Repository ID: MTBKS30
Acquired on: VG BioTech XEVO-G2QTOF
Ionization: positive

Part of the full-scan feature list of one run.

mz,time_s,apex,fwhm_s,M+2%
174.075,227,1.8e3,3,-
199.061,227,7.5e2,2,-
137.096,227,6.8e2,3,-
209.117,227,6.4e2,2,-
169.048,227,6.2e2,2,-
414.221,227,5.8e2,2,-
396.193,227,1.3e3,3,-
441.251,227,1.2e3,3,-
790.397,227,8.8e2,1,-
1210.498,227,7.3e2,2,-
193.052,227,6.1e2,1,-
457.155,227,1.9e3,3,-
417.168,227,1.8e3,1,-
1013.922,227,1.2e3,2,-
325.112,227,1.0e3,2,-
235.133,227,1.0e3,3,-
260.084,227,9.2e2,3,-
157.049,227,8.8e2,2,-
491.209,227,7.3e2,3,-
922.414,227,6.2e2,3,-
73.028,227,5.8e2,2,-
233.138,227,1.9e3,3,-
223.060,227,1.8e3,3,-
816.835,227,1.8e3,3,-
289.164,227,1.7e3,3,-
1012.919,227,8.4e2,2,-
800.361,227,5.8e2,2,-
659.273,227,1.4e3,2,-
559.186,227,7.6e2,2,-
155.106,227,7.5e2,4,-
1210.009,227,5.9e2,2,-
277.091,227,1.8e3,3,-
806.407,227,1.2e3,3,-
657.330,227,8.3e2,1,-
621.241,227,8.1e2,3,-
843.279,227,5.6e2,1,-
85.028,227,1.6e3,4,-
827.331,227,1.3e3,4,-
502.294,227,1.2e3,1,-
211.132,227,1.1e3,3,-
1014.424,227,9.6e2,3,-
817.839,227,8.5e2,2,-
808.845,227,5.7e2,3,-
1013.401,228,8.7e2,1,-
642.304,228,7.1e2,1,-
435.149,228,1.4e3,2,-
417.152,228,5.5e2,2,-
842.285,228,1.9e3,3,-
528.244,228,9.6e2,1,-
603.263,228,9.5e2,4,-
147.044,228,6.2e2,3,-
503.090,228,6.0e2,3,-
417.169,228,1.4e3,2,-
603.269,228,1.0e3,1,-
227.128,228,7.3e2,3,-
609.287,228,9.6e2,1,-
576.270,228,8.4e2,3,-
603.763,228,7.2e2,1,-
502.289,228,1.4e3,2,-
1002.485,228,5.7e2,1,59
109.028,228,5.5e2,3,-
219.174,228,1.2e3,3,-
414.223,228,5.9e2,1,-
441.245,229,9.9e2,1,-
402.160,229,5.7e2,2,-
884.340,229,5.4e2,2,-
490.171,229,1.6e3,2,-
201.163,229,1.0e3,4,-
610.298,229,9.3e2,3,-
449.112,229,7.6e2,2,-
1020.474,229,1.0e3,1,-
642.293,229,7.2e2,4,-
419.167,229,5.6e2,2,-
609.295,229,1.3e3,3,-
381.226,229,6.4e2,2,-
842.285,229,6.4e2,1,-
360.175,229,5.9e2,3,-
205.085,229,9.0e2,3,-
502.296,229,6.2e2,0,-
654.265,229,5.7e2,2,-
1020.487,230,1.1e3,1,-
924.280,230,5.9e2,1,-
265.087,230,5.9e2,1,-
490.178,230,9.0e2,2,-
265.110,230,7.9e2,1,-
592.289,230,1.3e3,1,29
502.289,230,6.3e2,1,-
263.150,230,8.0e2,2,-
609.281,230,7.7e2,1,-
610.309,230,5.7e2,1,-
435.156,231,6.4e2,1,-
625.281,231,5.8e2,1,-
592.294,231,1.7e3,2,-
521.257,231,6.2e2,2,-
604.255,231,5.9e2,3,-
567.181,231,1.3e3,1,-
622.275,231,5.9e2,1,-
284.131,231,6.4e2,1,-
328.157,231,5.8e2,2,-
389.215,231,8.3e2,2,-
